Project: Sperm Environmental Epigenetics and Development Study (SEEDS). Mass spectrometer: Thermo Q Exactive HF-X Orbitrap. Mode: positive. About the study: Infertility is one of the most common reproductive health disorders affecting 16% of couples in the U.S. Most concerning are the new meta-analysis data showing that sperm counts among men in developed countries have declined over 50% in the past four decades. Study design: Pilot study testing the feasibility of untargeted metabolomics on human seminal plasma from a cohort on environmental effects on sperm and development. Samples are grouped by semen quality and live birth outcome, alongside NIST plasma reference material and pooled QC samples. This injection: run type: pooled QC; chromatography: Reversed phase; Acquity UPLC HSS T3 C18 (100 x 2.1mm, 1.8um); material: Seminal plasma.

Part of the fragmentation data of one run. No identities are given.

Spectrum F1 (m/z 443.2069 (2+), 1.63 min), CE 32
Dominant (> 30 %) at m/z 110.0713,262.0921,434.2016,443.2061.
Intermediate (10–30 %) at m/z 70.0652,182.0819,183.1130,244.0810,367.6832,376.6887,390.6844,434.6958,643.3038.
Minor (≤ 10 %) at m/z 72.0809,84.0446,102.0553,136.0763,165.0553,201.1234,225.0997,368.1839,377.1898,378.6822,381.6741,385.2194,391.1871,399.6878,425.1985.

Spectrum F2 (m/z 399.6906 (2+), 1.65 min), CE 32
Dominant (> 30 %) at m/z 110.0714,156.0770,390.6840,399.6903.
Intermediate (10–30 %) at m/z 84.0443,102.0550,183.1130,335.1650,391.1809.
Minor (≤ 10 %) at m/z 70.0651,72.0808,112.0868,115.0871,201.1245,211.1086,239.1506,241.1283,249.0992,267.1079,350.1805,367.6805,368.1890,385.2168,486.2682,514.2621,597.3104,615.3058,643.3053.

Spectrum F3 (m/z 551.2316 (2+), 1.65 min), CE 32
Dominant (> 30 %) at m/z 117.3193,147.0766,216.1847,302.7905,373.1288,729.3212.
Intermediate (10–30 %) at m/z 271.0468.

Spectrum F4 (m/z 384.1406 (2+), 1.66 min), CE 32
Dominant (> 30 %) at m/z 254.1240,284.0656,375.1346,375.6319,384.1407.
Intermediate (10–30 %) at m/z 70.0651,195.0775,267.0404,269.0963,326.6092,335.6141,366.6227.
Minor (≤ 10 %) at m/z 140.0808,152.9982,251.0339,260.5820,268.0251,269.0406,269.5903,309.5983,310.0850,317.6011,318.0980,318.5996,327.1016,336.1167,381.0807,399.0935.

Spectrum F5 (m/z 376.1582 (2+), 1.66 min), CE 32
Dominant (> 30 %) at m/z 376.1584.
Intermediate (10–30 %) at m/z 327.6320.
Minor (≤ 10 %) at m/z 70.0651,87.0551,110.0716,112.0872,116.0704,117.0742,134.0273,184.0726,195.0390,195.0847,196.0611,212.0655,255.1062,260.0853,261.0924,284.0973,304.6312,319.1218,328.1328,366.1012,367.6463,368.1393,386.2177,500.2082,632.2776,729.3171.

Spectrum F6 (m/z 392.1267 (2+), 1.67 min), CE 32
Dominant (> 30 %) at m/z 70.0653,87.0554,116.0714,196.0601,254.1245,277.5734,286.0881,334.5952,383.6174,392.1262.
Intermediate (10–30 %) at m/z 112.0874,149.0240,152.0701,255.0168,268.5692,269.0626,277.0808,285.5822,308.0466,312.0880,320.5967,321.1004,326.0716,326.5869,335.0934,374.6111,383.1235,415.0676.

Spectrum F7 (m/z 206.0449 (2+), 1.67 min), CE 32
Dominant (> 30 %) at m/z 84.0445,116.0529,145.9665,177.9555,183.5340,191.9715.
Intermediate (10–30 %) at m/z 102.0547,102.9489,127.9555,129.0661,132.9573,144.9582,159.9456,163.9772,188.0006,192.5391,193.0300,203.0349,211.0384,256.0664.
Minor (≤ 10 %) at m/z 83.9298,89.9409,140.0025,142.0163,158.0109,173.9608,187.9198,301.0398.

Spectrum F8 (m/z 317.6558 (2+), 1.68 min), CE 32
Dominant (> 30 %) at m/z 129.1023,136.0758.
Intermediate (10–30 %) at m/z 84.0445,84.0810,102.0554,110.0719,116.0704,119.0491,167.0926,195.0877,276.1563,317.6543,470.2393.
Minor (≤ 10 %) at m/z 70.0654,74.0605,91.0541,106.0501,122.0718,137.0794,178.0619,184.9649,216.1346,226.9763,238.9744,308.6438,378.1975,413.2125,507.2442.

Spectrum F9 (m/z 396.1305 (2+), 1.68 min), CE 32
Dominant (> 30 %) at m/z 70.0647,87.0547,110.0711,123.0527,151.0471,152.0297,169.0569,170.0596,249.0490,250.0492,268.0623,351.0956,369.1134,378.1150,378.6143,379.0946.
Intermediate (10–30 %) at m/z 58.3139,82.1322,112.0856,124.0552,129.1004,321.5891,330.0807,355.6098,369.6063,386.6327,554.9202,721.5562.

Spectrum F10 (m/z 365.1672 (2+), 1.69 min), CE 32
Dominant (> 30 %) at m/z 70.0652,87.0553,116.0706.
Intermediate (10–30 %) at m/z 70.0289,88.0391,98.0237,112.0868,348.1408,386.2047,501.2423.
Minor (≤ 10 %) at m/z 184.0717,195.0402,195.0777,196.0612,212.0649,229.0922,255.1080,272.1329,291.1112,308.1294,318.6193,327.1342,339.6275,356.6642,581.1954,598.2233,614.2619,615.2677.

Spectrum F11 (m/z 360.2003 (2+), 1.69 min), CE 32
Dominant (> 30 %) at m/z 84.0809,86.0964,129.1023,360.1999.
Intermediate (10–30 %) at m/z 106.0503,226.1190,244.1302,351.6874.
Minor (≤ 10 %) at m/z 60.0444,85.0834,101.1073,198.1232,219.1348,240.1345,285.1680,293.6807,299.1677,307.6789,308.1739,337.1513,352.1886,355.1624,373.1710,462.2546,468.2465,484.2397,501.2626,573.2832.

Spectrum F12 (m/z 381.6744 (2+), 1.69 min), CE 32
Dominant (> 30 %) at m/z 110.0715,136.0757,247.1081,372.6692,373.1706.
Intermediate (10–30 %) at m/z 84.0444,84.0809,102.0549,129.1026,167.0926,195.0882,265.1170,276.1560,470.2359.
Minor (≤ 10 %) at m/z 122.0716,130.0505,148.0604,178.0595,202.0875,235.6221,275.1027,308.1502,317.1537,323.1835,363.6620,364.1595,381.6752,441.1861.

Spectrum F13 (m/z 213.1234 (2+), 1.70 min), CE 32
Dominant (> 30 %) at m/z 70.0652,116.0707,213.1233.
Minor (≤ 10 %) at m/z 56.0497,84.0438,84.0808,88.0755,110.0714,114.0919,127.0860,129.1391,156.0767,167.0531,175.1190,183.9110,184.9644,196.0605,202.9747,272.1719.

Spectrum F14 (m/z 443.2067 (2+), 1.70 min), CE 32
Dominant (> 30 %) at m/z 110.0715,434.2014,443.2068.
Intermediate (10–30 %) at m/z 183.1132,367.6839,376.6883,390.6855,434.7012,643.3040.
Minor (≤ 10 %) at m/z 70.0656,72.0810,84.0444,102.0550,112.0870,201.1231,225.0988,241.1296,243.1083,368.1849,377.1922,378.6862,385.2211,391.1874,399.6903,425.1951,486.2647,514.2591,615.3110.

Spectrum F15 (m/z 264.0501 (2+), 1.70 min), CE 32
Dominant (> 30 %) at m/z 57.0338,85.0285,110.9756,113.0346,115.0393,133.0497,150.9815,168.9923,211.0026,223.0025,281.0185.
Intermediate (10–30 %) at m/z 55.0183,69.0337,73.0283,97.0285,98.9755,170.9969,187.0026,198.0295,207.0363,208.0361,229.0134,238.0147,241.0121,253.0126,283.0251,301.0354,395.0511.

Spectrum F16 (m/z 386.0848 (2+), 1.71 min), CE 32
Dominant (> 30 %) at m/z 113.0346,133.0496,208.0364,263.0087,264.0511,395.0507.
Intermediate (10–30 %) at m/z 55.0181,57.0338,73.0285,85.0285,110.9754,115.0391,150.9817,168.9921,198.0293,207.0350,211.0029,223.0031,264.5519,281.0188,283.0239,301.0338,413.0622.
Minor (≤ 10 %) at m/z 69.0337,97.0283,103.0387,241.0130,253.0130.

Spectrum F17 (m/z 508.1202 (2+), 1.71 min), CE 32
Dominant (> 30 %) at m/z 264.0508.
Intermediate (10–30 %) at m/z 113.0347,133.0497,198.0295,208.0367,263.0088,264.5520,395.0510.
Minor (≤ 10 %) at m/z 73.0285,85.0285,97.0285,110.9757,115.0390,150.9814,168.9922,207.0341,211.0025,223.0030,253.0132,281.0194,283.0235,301.0342,320.0630,386.0851,396.0531,413.0616,527.0932,545.1053.

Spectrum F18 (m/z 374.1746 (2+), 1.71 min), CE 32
Dominant (> 30 %) at m/z 84.0445,129.1023,130.0500,136.0758,147.0765,148.0796,195.0876,374.1753.
Intermediate (10–30 %) at m/z 70.0290,84.0808,101.0709,102.0549,110.0714,131.0532,167.0925,228.0691,310.1409,365.6621.
Minor (≤ 10 %) at m/z 85.0481,178.0606,182.0639,311.1024,316.6622,339.1016,358.1505,365.1713,438.2067,504.2287.

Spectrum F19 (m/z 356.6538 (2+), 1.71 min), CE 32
Dominant (> 30 %) at m/z 70.0653,116.0707.
Intermediate (10–30 %) at m/z 84.0445,87.0553,88.0394,110.0716.
Minor (≤ 10 %) at m/z 70.0289,98.0241,102.0550,112.0876,130.0498,181.0599,196.0606,199.0726,209.0555,227.0655,255.1101,291.1034,299.6145,339.6336,348.1417,386.2164,466.1707,563.1840,580.2214,581.2009,597.2341,598.2339.

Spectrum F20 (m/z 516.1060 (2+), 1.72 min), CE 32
Dominant (> 30 %) at m/z 113.0347.
Intermediate (10–30 %) at m/z 238.9750,278.9814,317.0063,411.0247,543.0678.
Minor (≤ 10 %) at m/z 84.0443,112.0872,114.0383,115.0387,130.0510,133.0491,147.0771,184.9654,186.9689,226.9749,240.9921,244.9875,245.0762,250.9765,256.9882,268.9859,279.9861,298.9961,386.2235,412.0304,487.2661,544.0764.

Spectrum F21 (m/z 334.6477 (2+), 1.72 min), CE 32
Dominant (> 30 %) at m/z 136.0760.
Intermediate (10–30 %) at m/z 84.0806,119.0493,129.1027,238.9742,505.2238.
Minor (≤ 10 %) at m/z 70.0651,73.8539,83.0691,84.0441,91.0539,113.0344,130.0506,137.0789,159.5711,225.9663,226.1186,226.9756,244.1306,317.0103,334.6455,359.1510.

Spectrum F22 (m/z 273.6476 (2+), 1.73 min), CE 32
Dominant (> 30 %) at m/z 70.0289,72.0809,84.0809,129.1024,226.1186,258.1447,431.2605.
Intermediate (10–30 %) at m/z 74.0236,84.0445,101.0711,130.0863,145.0610,147.1128,157.0975,173.0557,239.1493,240.1342,257.1611,273.6473,275.1713,374.2372.
Minor (≤ 10 %) at m/z 127.0506,129.0660,228.1340,244.1297,256.1310,259.1486,432.2652.

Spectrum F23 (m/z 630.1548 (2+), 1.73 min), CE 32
Dominant (> 30 %) at m/z 264.0504,386.0864.
Intermediate (10–30 %) at m/z 113.0346,133.0495,263.0093,264.5531,395.0517.
Minor (≤ 10 %) at m/z 110.0722,115.0393,150.9829,198.0298,207.0340,208.0372,211.0034,223.0039,229.0166,253.0119,264.1111,281.0198,320.0656,386.2029,386.5860,413.0576,443.2065,443.7165,527.0904,533.2321,545.1067.

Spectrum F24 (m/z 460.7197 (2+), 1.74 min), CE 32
Dominant (> 30 %) at m/z 105.0658,129.1026,147.0770,181.0615,199.0720,216.0980,240.1351,451.7125,705.3394.
Intermediate (10–30 %) at m/z 84.0447,84.0809,102.0553,130.0501,164.0356,197.6664,218.1095,231.0993,258.1475,346.2065,414.1184,434.1941,443.2018,452.2104,475.2478,545.0758,604.2921,632.6369,706.3475.

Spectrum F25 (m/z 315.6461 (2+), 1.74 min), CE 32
Dominant (> 30 %) at m/z 70.0652,116.0706,498.1969.
Intermediate (10–30 %) at m/z 84.0445,383.1637,497.2099.
Minor (≤ 10 %) at m/z 71.0687,86.0967,88.0399,102.0549,112.0870,115.0876,199.0718,201.0105,215.0251,219.0191,226.5979,238.9800,249.6018,255.1102,270.0560,298.0463,355.1694,426.2097,469.2162,499.1907,501.2452,516.2045.

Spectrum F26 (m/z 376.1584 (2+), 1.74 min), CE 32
Dominant (> 30 %) at m/z 86.0965,132.1021.
Minor (≤ 10 %) at m/z 69.0701,113.0345,376.1563.

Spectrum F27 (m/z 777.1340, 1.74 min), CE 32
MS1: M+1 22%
Dominant (> 30 %) at m/z 176.9666,194.9767,212.9861,278.9990,288.9936,307.0040,421.0353,515.0544,533.0646.
Intermediate (10–30 %) at m/z 210.9841,234.9839,236.9887,248.9910,260.9903,276.9944,286.9892,309.0074,325.0163,331.0033,391.0244,401.0184,403.0262,419.0248,497.0412.
Minor (≤ 10 %) at m/z 182.9764,258.9852,532.0635,551.0707.

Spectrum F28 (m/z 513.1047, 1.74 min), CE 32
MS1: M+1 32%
Dominant (> 30 %) at m/z 157.0078,215.0238,229.0384,257.0347,269.0406,285.0404.
Intermediate (10–30 %) at m/z 171.0239,173.0161,175.0196,187.0209,191.0242,199.0194,211.0234,213.0359,227.0265,239.0272,241.0346,259.0405,267.0588,268.0626,287.0464,371.0678,401.0784.
Minor (≤ 10 %) at m/z 133.0086,305.0618,351.0496,353.0560,381.0662.

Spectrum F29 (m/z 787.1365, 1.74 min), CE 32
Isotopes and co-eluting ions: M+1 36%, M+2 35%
Dominant (> 30 %) at m/z 226.9752,238.9752,278.9813,298.9963,317.0070,411.0239,543.0687.
Intermediate (10–30 %) at m/z 184.9647,202.9761,240.9910,244.9863,250.9774,256.9882,268.9850.
Minor (≤ 10 %) at m/z 70.0291,184.0750,186.9705,204.9805,239.0262,253.9853,259.0004,262.9769,277.9850,279.0489,280.9855,317.0886,383.0189,431.0381.

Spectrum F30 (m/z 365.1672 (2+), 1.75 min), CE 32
Dominant (> 30 %) at m/z 70.0653,87.0556,116.0707,221.0681,243.5792.
Intermediate (10–30 %) at m/z 88.0395,113.0353,235.0663,348.1382,386.2127,501.2441,615.2695.
Minor (≤ 10 %) at m/z 63.7666,70.0289,98.0235,102.4491,123.5144,163.5532,164.7729,172.5588,184.0724,256.9120.

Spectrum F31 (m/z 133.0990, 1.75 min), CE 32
Dominant (> 30 %) at m/z 87.1001.
Intermediate (10–30 %) at m/z 86.0965.
Minor (≤ 10 %) at m/z 69.0704,70.0730.

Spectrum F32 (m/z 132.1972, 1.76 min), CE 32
Dominant (> 30 %) at m/z 86.0965.
Minor (≤ 10 %) at m/z 69.0701,87.1002.

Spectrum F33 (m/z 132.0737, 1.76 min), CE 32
Dominant (> 30 %) at m/z 86.0965.
Minor (≤ 10 %) at m/z 69.0700.

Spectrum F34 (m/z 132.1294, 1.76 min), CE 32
Dominant (> 30 %) at m/z 86.0965.
Minor (≤ 10 %) at m/z 69.0701,87.1006.

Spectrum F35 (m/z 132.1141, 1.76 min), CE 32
Dominant (> 30 %) at m/z 86.0965.
Minor (≤ 10 %) at m/z 69.0701.

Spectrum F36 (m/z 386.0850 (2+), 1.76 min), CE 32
Dominant (> 30 %) at m/z 113.0347,133.0498,263.0088,264.0511,395.0513.
Intermediate (10–30 %) at m/z 57.0338,73.0283,85.0285,110.9756,115.0391,168.9921,187.0026,198.0294,207.0354,208.0365,211.0028,223.0028,241.0124,264.5520,281.0193,301.0336,413.0606.
Minor (≤ 10 %) at m/z 55.0182,97.0285,150.9817,229.0140,253.0125,283.0246.

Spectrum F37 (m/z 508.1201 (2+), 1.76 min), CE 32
Dominant (> 30 %) at m/z 264.0508.
Intermediate (10–30 %) at m/z 113.0347,133.0497,263.0086,264.5520,395.0508.
Minor (≤ 10 %) at m/z 73.0283,85.0285,115.0389,150.9826,168.9923,187.0029,198.0293,207.0354,208.0371,211.0027,223.0036,241.0128,253.0139,281.0200,283.0225,301.0341,320.0599,386.0872,413.0623,478.1220,527.0928,545.1036.

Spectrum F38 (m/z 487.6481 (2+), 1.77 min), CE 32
Dominant (> 30 %) at m/z 221.0689,243.5792.
Intermediate (10–30 %) at m/z 113.0345,132.1021,235.0658,244.0794,457.1447.
Minor (≤ 10 %) at m/z 86.0962,131.3568,163.0726,172.5583,221.5709,231.1516,242.3221,243.5217,267.0670,302.8076,312.8078,340.7159,347.2975,352.1362,396.1108,413.1516,456.1321,483.8164.

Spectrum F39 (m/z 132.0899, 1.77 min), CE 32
Dominant (> 30 %) at m/z 86.0965.
Minor (≤ 10 %) at m/z 69.0702.

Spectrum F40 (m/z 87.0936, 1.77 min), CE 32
Dominant (> 30 %) at m/z 70.0734.
Intermediate (10–30 %) at m/z 58.0604.
Minor (≤ 10 %) at m/z 53.0026,54.0062,56.0499,57.0582,59.0687,69.0702.

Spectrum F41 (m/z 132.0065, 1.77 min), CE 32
Dominant (> 30 %) at m/z 86.0965.
Minor (≤ 10 %) at m/z 69.0701.

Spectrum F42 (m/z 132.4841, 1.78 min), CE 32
Dominant (> 30 %) at m/z 86.0965.
Minor (≤ 10 %) at m/z 69.0701,87.1001.

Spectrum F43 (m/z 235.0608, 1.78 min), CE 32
Dominant (> 30 %) at m/z 235.0609.
Minor (≤ 10 %) at m/z 70.0652,175.0031,193.0141.

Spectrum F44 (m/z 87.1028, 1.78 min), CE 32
Dominant (> 30 %) at m/z 70.0734,87.1001.
Minor (≤ 10 %) at m/z 53.0025,54.0058,56.0497,57.0527,57.0581,58.0604,59.0686,68.0578,69.0701,72.0767.

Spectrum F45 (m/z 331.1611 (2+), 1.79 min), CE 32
Dominant (> 30 %) at m/z 72.0809,88.0395,129.1024,226.1187,240.1340,373.1718.
Intermediate (10–30 %) at m/z 84.0810,85.0396,101.0710,127.0507,134.0446,145.0605,173.0559,209.0910,239.1503,262.1387,372.1881,390.1974.
Minor (≤ 10 %) at m/z 70.0289,84.0446,139.0873,157.0972,169.0576,222.1227,244.1290,245.1320,272.1229,489.2679.

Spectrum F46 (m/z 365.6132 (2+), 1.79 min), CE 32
Dominant (> 30 %) at m/z 70.0652,221.0682,243.5791.
Intermediate (10–30 %) at m/z 87.0555,113.0345,116.0706,192.0244,235.0662,244.0793.
Minor (≤ 10 %) at m/z 84.0446,88.0396,98.0241,104.1070,132.9878,138.0559,163.5545,172.5594,184.0726,186.0684,212.0638,221.5706,246.0747,262.0298,307.0532,348.0292,348.1313,501.2369,615.2668.

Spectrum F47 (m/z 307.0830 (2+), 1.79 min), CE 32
Dominant (> 30 %) at m/z 84.0445,130.0501,231.0436.
Intermediate (10–30 %) at m/z 76.0395,86.0965,177.0327,179.0495,235.0197,355.0727.
Minor (≤ 10 %) at m/z 70.0655,116.0709,130.0721,131.0499,140.0178,162.0229,176.9657,194.9784,199.0724,209.0041,211.0228,215.0251,217.0217,233.0605,243.0451,257.0781,275.5683,298.5710,409.0877.

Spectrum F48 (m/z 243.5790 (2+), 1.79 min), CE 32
Dominant (> 30 %) at m/z 221.0682.
Intermediate (10–30 %) at m/z 84.0445,104.1070,172.5595,221.5695,226.0671,243.5791.
Minor (≤ 10 %) at m/z 70.0652,72.0812,86.0969,102.0553,110.0712,140.0370,148.5490,149.0437,154.5504,157.5549,163.5547,186.0663,195.0709,206.0631,212.0629,212.5627,230.0740,235.0661,235.5660,296.0885,328.0824.

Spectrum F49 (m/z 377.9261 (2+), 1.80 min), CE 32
Dominant (> 30 %) at m/z 110.0714.
Intermediate (10–30 %) at m/z 72.0808,86.0962,88.0393,132.1011,209.1409,377.9254.
Minor (≤ 10 %) at m/z 60.0447,84.0446,84.0807,87.0552,111.0742,129.1031,133.1059,164.1184,203.1055,204.0317,226.0512,237.1341,246.0427,253.0965,272.0593,286.8155,334.1551,351.4861,352.1648,360.0354,373.6737.

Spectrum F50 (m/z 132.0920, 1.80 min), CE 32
Dominant (> 30 %) at m/z 86.0964.
Minor (≤ 10 %) at m/z 69.0702,87.0997.

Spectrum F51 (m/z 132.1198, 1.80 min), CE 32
Dominant (> 30 %) at m/z 86.0964.
Minor (≤ 10 %) at m/z 69.0700,87.1001.
